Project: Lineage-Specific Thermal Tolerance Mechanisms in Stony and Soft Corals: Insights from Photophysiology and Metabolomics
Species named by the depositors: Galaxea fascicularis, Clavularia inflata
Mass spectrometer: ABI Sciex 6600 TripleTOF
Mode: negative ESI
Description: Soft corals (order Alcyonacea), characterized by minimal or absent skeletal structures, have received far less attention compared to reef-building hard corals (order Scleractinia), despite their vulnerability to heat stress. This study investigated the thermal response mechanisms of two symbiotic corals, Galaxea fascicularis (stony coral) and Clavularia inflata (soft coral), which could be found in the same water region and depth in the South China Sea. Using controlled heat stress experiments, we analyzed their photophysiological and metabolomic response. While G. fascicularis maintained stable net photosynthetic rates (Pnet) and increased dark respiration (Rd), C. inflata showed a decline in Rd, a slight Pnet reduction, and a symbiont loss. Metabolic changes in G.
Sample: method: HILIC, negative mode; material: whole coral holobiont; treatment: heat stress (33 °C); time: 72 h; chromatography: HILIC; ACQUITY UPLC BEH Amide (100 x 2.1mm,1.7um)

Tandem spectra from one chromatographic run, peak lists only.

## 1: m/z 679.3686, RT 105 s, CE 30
# peak_mz|relative abundance
169.0843|100
253.0890|41
123.0894|14
273.1793|14
235.0827|11
253.1143|9
167.0830|5
273.1624|5
229.1977|4
377.2451|3

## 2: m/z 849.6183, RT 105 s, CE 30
# peak_mz|relative abundance
849.6273|100
811.6339|21
775.5292|9
335.2192|5
337.2357|5
813.6266|3
813.6597|3
811.6844|3
815.5891|1

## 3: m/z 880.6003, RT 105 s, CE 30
# peak_mz|relative abundance
806.5955|100
810.6392|39
795.6331|18
707.4935|11
821.5654|9
368.1911|8
782.6122|4
331.2618|4
810.6076|2
803.5788|2
795.6049|2

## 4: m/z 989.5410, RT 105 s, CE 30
# peak_mz|relative abundance
673.3385|100
397.1304|32
929.5068|29
929.5397|29
655.3201|16
671.3416|9
379.1158|9
989.5444|9
731.2953|7
253.1081|7
681.3492|7
673.3895|7
273.1826|6
673.3683|5
275.2019|4
673.2857|4

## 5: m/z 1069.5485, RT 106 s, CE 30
# peak_mz|relative abundance
1069.5599|100
1009.6164|2
1009.5709|1
681.3624|1
327.2269|1
707.3760|1
301.2158|1
379.1185|1

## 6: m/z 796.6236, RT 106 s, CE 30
# peak_mz|relative abundance
796.6271|100
616.5624|6
634.5651|2
119.0345|1
794.6072|1

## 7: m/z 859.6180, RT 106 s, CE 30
# peak_mz|relative abundance
859.6206|100
61.9888|76
818.5900|28
782.6083|19
785.5594|14
785.6023|12
755.5821|7
799.6124|6
823.6569|5
809.6200|5
349.1978|4
785.6445|3
283.2456|2
740.5102|2
799.6389|2

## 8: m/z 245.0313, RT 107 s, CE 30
# peak_mz|relative abundance
140.0087|100
59.0142|92
96.9604|83
98.9625|32
116.9285|28
101.0242|13
98.9503|13
155.0348|12
61.9895|5

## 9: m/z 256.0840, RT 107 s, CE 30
# peak_mz|relative abundance
182.0493|100
96.9589|77
59.0141|32
75.0089|5

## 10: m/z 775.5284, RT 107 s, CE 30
# peak_mz|relative abundance
775.5212|100
61.9888|46
265.1497|40
715.5401|34
726.5601|28
693.4922|6

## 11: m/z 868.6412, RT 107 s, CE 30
# peak_mz|relative abundance
808.6281|100
794.5699|8
783.6221|5
628.5726|2
780.5972|2

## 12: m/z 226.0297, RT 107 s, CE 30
# peak_mz|relative abundance
59.0170|100
40.0196|82
183.0094|70

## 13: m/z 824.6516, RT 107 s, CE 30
# peak_mz|relative abundance
750.5431|100
824.6594|43
301.2167|4

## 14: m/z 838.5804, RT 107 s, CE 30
# peak_mz|relative abundance
752.5610|100
764.5404|52
778.5638|40
778.5906|18
764.4861|18
778.5340|11
826.6245|8
764.5645|8
810.6587|5
752.6030|5
658.6159|5
838.5872|4
826.6467|3
788.4916|3

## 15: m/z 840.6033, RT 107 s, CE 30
# peak_mz|relative abundance
766.5389|100
840.6010|49
780.5953|45
794.6151|35
790.5433|29
755.5809|22
779.5607|20
780.5602|10
303.2324|7
790.6268|4

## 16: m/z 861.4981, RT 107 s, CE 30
# peak_mz|relative abundance
351.2194|100
846.6438|65
846.6199|52
61.9882|36
810.6547|17
349.1984|17
846.5906|15
810.6207|13
801.6401|13
633.3387|11
825.6706|8
148.0068|8
335.2279|3

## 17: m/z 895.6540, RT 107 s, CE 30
# peak_mz|relative abundance
810.6443|100
821.5877|6
791.5958|3

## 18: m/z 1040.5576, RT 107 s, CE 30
# peak_mz|relative abundance
722.3342|100
980.5284|93
810.6166|64
397.1194|59
360.1700|28
810.6487|21

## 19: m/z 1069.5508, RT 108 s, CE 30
# peak_mz|relative abundance
1069.5537|100
1009.5895|3
1066.1436|2
707.3568|1
699.3403|1
577.2676|1
1009.5673|1

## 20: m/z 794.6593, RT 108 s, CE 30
# peak_mz|relative abundance
614.5515|100
632.5635|41
792.0854|14
331.2664|10
730.9267|9

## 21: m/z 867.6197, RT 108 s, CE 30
# peak_mz|relative abundance
782.6132|100
793.5561|16
807.6060|5
824.6623|5
337.2411|3
746.4763|2
602.5512|2
791.5336|2
782.6848|2

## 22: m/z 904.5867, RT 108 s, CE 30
# peak_mz|relative abundance
830.5573|100
782.6143|30
724.5204|18
301.2071|16
392.1469|13
267.0963|12
94.9803|11
785.4938|8
707.4930|8
327.2113|5
722.5266|5
394.2881|4
142.0521|4
830.6054|3
327.2399|3
393.2212|2

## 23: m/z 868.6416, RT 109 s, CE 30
# peak_mz|relative abundance
808.6295|100
794.5656|12
783.6044|8
794.6113|3
782.5991|2
783.6304|2

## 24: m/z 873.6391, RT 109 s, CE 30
# peak_mz|relative abundance
873.6428|100
61.9881|88
808.6245|10
813.6501|8
813.6181|3
810.6464|3
812.6493|2
813.6865|2
811.6495|2
782.6290|2

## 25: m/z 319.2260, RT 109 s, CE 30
# peak_mz|relative abundance
157.0889|100

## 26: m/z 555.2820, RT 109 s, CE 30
# peak_mz|relative abundance
555.2844|100
225.0066|1

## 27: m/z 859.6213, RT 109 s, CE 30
# peak_mz|relative abundance
61.9890|100
859.6221|62
785.5842|30
778.5589|23
799.6318|20
349.1980|18
778.5848|18
798.6273|7
785.5388|6
784.5557|6
755.5980|6
783.6225|5
740.5385|4
812.6711|4
785.6091|3
255.2394|3
301.2114|3
809.6279|2
328.2249|2
712.5219|2

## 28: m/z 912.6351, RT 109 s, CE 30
# peak_mz|relative abundance
808.6390|100
723.5023|78
912.6274|45
810.6479|40
808.6033|24
796.6355|24
722.5093|20
675.3717|12
103.0039|10
749.4963|10
810.6758|9
750.5013|8
397.1404|7
287.0681|6
810.6160|5
754.5723|5
707.4777|5
116.9295|5
275.1983|3
780.5909|3

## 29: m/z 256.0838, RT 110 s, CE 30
# peak_mz|relative abundance
182.0484|100
96.9603|98
59.0147|49
79.9579|8

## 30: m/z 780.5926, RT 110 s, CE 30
# peak_mz|relative abundance
780.5912|100
303.2297|4
600.5359|3
494.3488|2
754.5770|2
778.1194|1
754.4764|1
618.5251|1
618.5593|1
331.2561|1
754.6055|1
730.5580|1
101.0243|1
600.5125|1
494.3743|1
259.2503|1

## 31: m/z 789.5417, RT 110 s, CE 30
# peak_mz|relative abundance
61.9890|100
782.6014|34
782.6249|29
789.5504|22
782.5726|12
602.5303|8
729.5314|6
620.5597|3
782.6649|2

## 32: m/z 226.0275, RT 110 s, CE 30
# peak_mz|relative abundance
97.0320|100
59.0154|97
40.0217|64

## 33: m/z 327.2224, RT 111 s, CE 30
# peak_mz|relative abundance
185.1161|100
156.0188|92
209.1174|85
102.9986|75
265.1411|72
75.0120|64
281.2939|49
61.9879|46

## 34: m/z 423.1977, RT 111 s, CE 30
# peak_mz|relative abundance
97.9722|100
169.0685|88

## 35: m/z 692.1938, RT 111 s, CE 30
# peak_mz|relative abundance
531.1721|100
607.1805|62
563.1905|16
610.2190|6

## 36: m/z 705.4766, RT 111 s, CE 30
# peak_mz|relative abundance
377.2554|100
533.1666|89
301.2103|67

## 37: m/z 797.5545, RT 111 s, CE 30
# peak_mz|relative abundance
712.5376|100
617.5660|73
635.5875|49
616.5641|41
797.5480|33
179.0544|31

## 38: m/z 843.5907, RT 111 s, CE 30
# peak_mz|relative abundance
783.6205|100
797.6283|7
843.5847|6
769.5495|5
61.9892|2

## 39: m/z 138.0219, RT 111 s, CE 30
# peak_mz|relative abundance
79.9594|100
108.0228|35
66.0010|9
45.9957|5
138.0184|3

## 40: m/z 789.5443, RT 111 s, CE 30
# peak_mz|relative abundance
61.9880|100
726.5471|33
789.5331|31
729.5671|9
546.4933|5
728.5461|4
753.5822|3
751.5688|3
271.2332|3
729.5505|3
707.5284|2
